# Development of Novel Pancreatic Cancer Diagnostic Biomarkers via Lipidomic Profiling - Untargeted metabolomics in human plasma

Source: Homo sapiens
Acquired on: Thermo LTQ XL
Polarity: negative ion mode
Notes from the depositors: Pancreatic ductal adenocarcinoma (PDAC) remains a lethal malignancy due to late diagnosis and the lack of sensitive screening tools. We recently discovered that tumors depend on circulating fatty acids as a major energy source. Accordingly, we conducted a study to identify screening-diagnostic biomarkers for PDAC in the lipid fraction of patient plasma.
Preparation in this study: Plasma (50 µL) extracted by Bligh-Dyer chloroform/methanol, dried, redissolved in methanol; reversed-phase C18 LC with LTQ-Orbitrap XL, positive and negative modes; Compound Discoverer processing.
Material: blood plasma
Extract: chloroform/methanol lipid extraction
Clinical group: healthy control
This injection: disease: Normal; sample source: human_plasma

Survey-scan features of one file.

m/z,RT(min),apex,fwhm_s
168.989,2.64,2.0e5,140
174.955,2.64,1.7e5,64
170.944,2.64,1.7e5,57
242.943,2.64,9.0e4,46
154.974,2.64,7.6e4,47
230.899,2.64,7.4e4,23
162.982,2.64,7.2e4,42
232.914,2.64,6.8e4,27
265.147,2.68,2.4e5,10
297.151,2.70,4.8e4,9
233.154,2.76,1.1e5,6
306.918,2.86,9.7e4,45
296.889,2.86,4.3e4,5
311.167,3.01,2.2e5,12
316.947,3.01,9.2e4,31
391.295,3.17,4.3e6,7
427.271,3.17,7.5e5,7
459.282,3.17,3.0e5,8
449.253,3.17,1.7e5,8
325.183,3.24,2.3e5,12
293.178,3.27,2.3e5,6
250.144,3.28,6.0e5,5
112.985,3.40,1.2e6,81
248.959,3.40,3.0e5,32
313.141,3.40,2.2e5,4
170.944,3.40,8.3e4,21
306.918,3.40,8.0e4,21
315.138,3.40,7.8e4,4
242.943,3.40,6.5e4,21
154.974,3.40,4.9e4,31
323.170,3.41,3.1e5,5
180.972,3.41,2.7e5,76
316.946,3.41,1.3e5,32
277.165,3.41,7.4e4,4
384.934,3.44,3.2e4,8
339.198,3.45,2.5e5,9
240.928,3.46,2.9e4,5
321.218,3.51,3.3e4,3
485.280,3.56,4.6e4,15
449.253,3.57,5.0e4,4
512.297,3.58,1.9e5,6
586.312,3.60,1.8e5,5
498.260,3.62,5.8e4,4
562.313,3.63,7.8e4,5
321.209,3.68,6.7e4,6
473.281,3.70,2.6e5,5
556.323,3.70,3.8e4,3
378.240,3.71,9.0e4,6
538.313,3.73,3.2e5,6
157.011,3.74,3.8e4,21
612.328,3.83,2.1e5,4
588.328,3.85,3.9e5,6
524.276,3.85,2.7e5,5
526.312,3.85,6.6e4,4
500.275,3.87,2.6e5,5
295.226,3.89,4.7e4,3
564.328,3.90,2.3e6,5
554.300,3.90,1.1e5,7
476.276,3.92,5.2e5,5
632.315,3.92,6.3e4,9
218.971,3.92,4.1e4,14
346.175,3.96,7.9e4,4
379.232,3.99,1.1e5,4
608.315,4.00,7.9e4,8
248.959,4.02,9.0e4,4
180.972,4.02,8.4e4,8
102.957,4.02,3.8e4,5
157.011,4.02,3.7e4,6
590.343,4.04,1.0e5,4
566.343,4.05,1.2e5,4
271.227,4.07,3.8e4,4
480.307,4.08,6.5e4,7
540.328,4.09,4.3e6,7
530.299,4.09,1.4e5,13
154.974,4.10,7.3e4,8
102.976,4.10,6.5e4,3
128.975,4.10,4.1e4,4
250.143,4.11,2.9e4,4
452.276,4.12,3.9e5,5
162.982,4.13,2.8e4,2
339.231,4.16,1.2e5,4
172.966,4.16,2.6e4,4
218.971,4.17,4.0e4,5
566.343,4.18,1.4e6,5
297.242,4.18,9.5e4,4
556.315,4.18,7.4e4,5
478.292,4.20,1.8e5,5
301.216,4.23,9.4e4,4
634.331,4.23,6.5e4,6
271.227,4.25,4.9e5,4
339.214,4.25,1.1e5,4
524.334,4.30,1.9e5,4
436.281,4.30,1.7e5,4
465.339,4.31,8.5e4,8
102.957,4.31,6.5e4,16
157.011,4.31,4.1e4,12
238.931,4.31,4.0e4,8
495.313,4.32,4.8e4,4
297.242,4.33,3.2e4,3
554.344,4.34,1.4e5,6
306.918,4.37,2.5e4,4
248.959,4.38,1.8e5,17
384.933,4.38,2.7e4,6
526.349,4.39,1.3e5,5
316.947,4.39,8.5e4,16
479.354,4.41,9.7e4,8
327.232,4.42,6.8e5,4
395.219,4.42,9.9e4,5
745.607,4.44,9.7e4,8
480.308,4.44,6.1e4,3
509.328,4.44,6.0e4,4
552.364,4.45,4.0e4,3
659.547,4.50,7.6e4,7
735.578,4.50,6.2e4,8
465.302,4.51,1.7e6,4
112.985,4.51,7.6e5,19
303.232,4.51,1.7e5,4
180.972,4.51,1.6e5,17
493.370,4.52,1.1e5,3
445.330,4.53,1.2e5,4
439.377,4.53,1.1e5,3
396.216,4.53,9.9e4,3
669.576,4.53,8.2e4,9
299.258,4.54,1.5e5,3
389.207,4.54,1.3e5,4
279.232,4.55,4.0e5,3
363.208,4.55,2.7e5,3
453.205,4.55,9.7e4,2
480.307,4.56,5.4e5,4
568.359,4.57,1.0e6,7
558.331,4.57,5.6e4,6
162.982,4.60,2.2e4,6
479.317,4.67,5.7e4,7
507.385,4.67,3.5e4,6
157.011,4.68,3.2e4,7
102.957,4.71,6.5e4,7
238.930,4.71,4.2e4,5
299.258,4.75,1.5e5,6
464.312,4.76,2.7e5,4
580.337,4.76,7.4e4,3
574.420,4.76,7.3e4,3
441.393,4.77,3.0e5,4
248.959,4.78,5.0e5,13
180.972,4.78,4.0e5,12
316.947,4.78,2.7e5,12
493.334,4.78,1.1e5,6
384.934,4.78,1.1e5,11
255.232,4.78,8.0e4,4
593.476,4.78,5.9e4,4
521.401,4.78,5.4e4,5
327.289,4.79,1.0e5,7
365.207,4.79,8.3e4,4
447.346,4.79,6.2e4,9
281.247,4.86,2.6e5,4
421.367,4.86,1.6e5,4
393.276,4.86,1.1e5,10
409.367,4.86,9.9e4,5
391.223,4.86,6.6e4,5
449.362,4.86,5.7e4,8
112.985,4.87,1.3e6,11
425.362,4.88,9.2e4,4
297.242,4.88,8.4e4,3
397.367,4.89,1.9e5,4
334.250,4.91,1.4e5,4
344.279,4.91,8.2e4,5
293.174,4.91,3.9e4,5
306.918,4.93,3.4e4,6
157.011,4.94,3.7e4,5
238.931,4.97,4.9e4,11
170.944,4.98,2.6e4,3
377.292,5.01,6.7e4,5
346.175,5.02,1.4e6,5
564.341,5.02,8.2e5,5
102.957,5.02,7.9e4,16
299.233,5.02,6.3e4,4
857.513,5.05,1.3e5,6
833.514,5.09,1.3e5,6
411.382,5.11,6.7e4,5
883.529,5.11,3.5e4,8
409.309,5.11,3.4e4,2
859.529,5.16,3.7e4,9
658.477,5.19,3.2e4,3
157.011,5.21,3.2e4,10
430.352,5.22,2.7e4,3
306.918,5.24,2.7e4,9
491.339,5.26,5.8e4,3
411.382,5.31,4.4e4,3
384.933,5.31,4.2e4,12
369.299,5.31,2.8e4,4
283.263,5.34,1.2e5,5
835.529,5.35,8.6e4,6
393.238,5.36,7.4e4,5
139.007,5.36,6.9e4,15
293.174,5.36,5.4e4,8
367.239,5.37,2.0e5,3
370.277,5.37,1.0e5,5
909.544,5.37,4.3e4,5
343.993,5.37,2.1e5,21
465.302,5.42,6.2e4,11
145.829,5.42,5.3e4,4
885.544,5.43,6.6e5,9
493.387,5.44,5.4e4,4
861.545,5.47,2.0e5,9
282.969,5.47,3.6e4,3
293.174,5.48,5.3e4,6
145.833,5.49,3.6e4,3
192.972,5.49,3.2e4,3
162.982,5.50,4.3e4,31
327.263,5.55,1.2e5,5
888.564,5.64,2.2e4,8
112.985,5.71,6.8e5,37
102.957,5.71,5.7e4,26
104.954,5.71,1.6e4,5
170.944,5.81,2.0e4,20
157.011,5.82,3.9e4,25
129.975,5.82,2.3e4,22
115.227,5.82,1.9e4,7
238.931,5.86,4.0e4,23
248.959,5.87,2.4e5,26
180.972,5.87,1.7e5,29
316.946,5.87,1.3e5,25
306.917,5.87,2.8e4,20
863.561,5.87,2.4e4,10
104.954,5.87,2.0e4,7
452.920,5.88,1.6e4,14
557.454,5.90,1.6e4,4
384.933,5.94,4.7e4,23
729.610,5.97,3.9e4,7
709.642,6.01,1.8e4,4
719.530,6.06,1.7e5,7
787.517,6.06,2.6e4,6
653.580,6.10,3.5e4,7
745.546,6.16,1.6e5,8
813.533,6.18,2.0e4,8
128.975,6.18,1.3e4,5
735.517,6.18,1.0e4,5
554.477,6.23,2.0e4,5
172.966,6.26,1.0e4,9
102.957,6.27,2.0e4,16
316.946,6.29,4.7e4,14
248.959,6.30,1.1e5,16
384.933,6.30,1.3e4,6
238.930,6.30,9.5e3,5
906.611,6.33,1.2e4,4
115.246,6.33,9.5e3,8
760.553,6.34,1.1e4,3
580.491,6.37,1.7e4,5
733.546,6.40,6.5e4,7
774.524,6.40,2.8e4,7
218.971,6.47,1.5e4,39
800.539,6.48,3.2e4,5
744.560,6.48,1.7e4,4
172.966,6.48,1.0e4,16
102.975,6.55,1.2e4,5
824.539,6.57,9.9e4,8
154.974,6.57,5.9e4,23
128.974,6.57,2.5e4,13
115.250,6.57,7.8e3,5
110.984,6.61,2.9e4,19
250.144,6.65,1.3e4,73
850.555,6.65,1.0e4,10
826.555,6.66,4.2e4,6
801.544,6.66,1.0e4,4
139.007,6.68,6.7e3,14
815.549,6.71,6.6e3,5
747.562,6.75,2.0e5,9
737.533,6.75,6.7e3,7
850.556,6.85,6.0e4,8
762.503,6.90,1.0e4,6
773.578,6.92,1.0e4,6
513.348,6.92,9.3e3,4
776.540,6.93,1.1e4,5
582.508,7.00,2.0e4,7
826.556,7.01,7.7e4,8
145.856,7.09,5.6e3,7
102.976,7.16,4.7e4,25
802.555,7.19,9.4e4,15
746.509,7.25,1.4e4,7
828.571,7.29,4.8e4,18
852.571,7.36,2.2e4,5
810.561,7.36,1.2e4,4
722.509,7.47,6.1e5,5
749.528,7.47,3.4e5,8
140.994,7.47,2.1e5,11
469.322,7.47,1.9e5,2
495.322,7.47,1.7e5,6
112.985,7.53,2.8e6,8
748.524,7.53,7.0e5,8
343.993,7.53,8.3e4,9
496.325,7.53,4.8e4,9
180.972,7.54,9.3e4,8
698.509,7.56,1.8e5,5
581.523,7.56,4.4e4,5
157.011,7.57,3.9e4,7
154.974,7.58,1.8e5,16
110.984,7.58,6.0e4,8
724.525,7.58,4.1e4,2
812.577,7.61,3.4e4,7
775.592,7.68,5.5e4,7
838.593,7.68,1.2e4,6
778.556,7.73,2.2e4,6
128.974,7.74,6.5e4,5
102.975,7.74,5.4e4,5
250.144,7.74,2.3e4,5
878.587,7.74,1.8e4,7
115.256,7.79,6.2e3,4
806.578,7.82,1.2e4,11
804.572,7.87,9.4e4,12
854.587,8.00,5.8e4,10
766.535,8.00,1.1e4,7
115.243,8.14,6.3e3,6
830.586,8.18,9.0e4,20
831.590,8.24,4.3e4,20
774.540,8.29,1.5e4,8
788.576,8.38,1.2e4,6
248.959,8.39,5.7e4,9
316.946,8.41,1.9e4,7
157.011,8.41,1.2e4,10
750.541,8.48,6.2e4,10
250.144,8.54,9.8e3,15
856.603,8.57,4.4e4,13
172.966,8.60,1.4e4,66
139.007,8.60,8.2e3,4
790.592,8.64,1.2e4,10
726.540,8.73,4.0e4,8
609.555,8.73,1.1e4,4
316.946,8.74,4.0e4,13
384.934,8.76,1.3e4,5
248.959,8.77,1.0e5,15
180.972,8.77,9.0e4,26
112.985,8.80,4.5e5,32
840.607,8.80,1.6e4,8
102.957,8.80,1.5e4,14
157.011,8.80,1.5e4,20
139.007,8.80,1.1e4,14
871.612,8.87,8.4e3,4
803.624,8.92,6.8e4,10
830.642,8.94,1.7e4,21
806.588,9.00,1.0e4,5
829.640,9.08,3.6e4,24
832.602,9.11,4.7e4,15
250.144,9.14,1.4e4,29
855.655,9.26,4.6e4,17
638.569,9.30,1.2e4,7
306.918,9.48,1.3e4,14
129.975,9.53,1.1e4,15
690.600,9.60,1.4e4,8
817.639,9.72,3.4e4,12
218.971,9.72,2.0e4,92
306.918,9.80,1.1e4,10
112.985,9.89,8.8e5,60
102.957,9.89,4.5e4,5
343.993,9.89,3.8e4,67
162.982,9.89,2.8e4,26
157.011,9.89,2.7e4,5
218.971,9.89,2.2e4,6
118.992,9.89,2.1e4,27
129.975,9.89,1.9e4,34
843.655,9.90,3.4e4,15
248.959,10.10,2.6e5,59
180.972,10.10,1.8e5,61
316.946,10.10,1.3e5,57
384.933,10.10,5.1e4,18
238.931,10.12,2.7e4,20
452.921,10.18,1.7e4,14
306.918,10.19,2.0e4,17
104.954,10.19,1.3e4,13
170.944,10.23,1.3e4,18
174.955,10.24,2.2e4,59
831.654,10.41,5.2e4,18
110.984,10.47,3.9e4,20
118.992,10.47,1.2e4,37
102.975,10.47,9.0e3,4
139.007,10.47,7.9e3,9
858.673,10.49,3.6e4,35
857.670,10.53,7.1e4,36
250.144,10.53,8.2e3,12
172.966,10.57,1.1e4,19
218.971,10.60,1.3e4,38
172.966,10.80,8.8e3,7
692.616,10.97,3.0e4,14
666.600,10.97,2.6e4,14
104.954,11.11,1.4e4,18
242.942,11.11,1.4e4,14
306.918,11.18,2.5e4,29
452.921,11.18,2.2e4,25
170.944,11.22,1.5e4,25
129.975,11.24,1.8e4,29
249.962,11.24,1.2e4,8
692.616,11.33,1.9e4,10
218.971,11.46,1.3e4,16
845.670,11.49,5.0e4,17
172.966,11.49,1.0e4,5
856.683,11.61,1.5e4,7
157.011,11.74,2.9e4,8
248.959,11.76,3.2e5,55
102.957,11.76,7.0e4,45
238.931,11.76,5.1e4,47
129.975,11.76,3.8e4,42
104.954,11.76,2.5e4,17
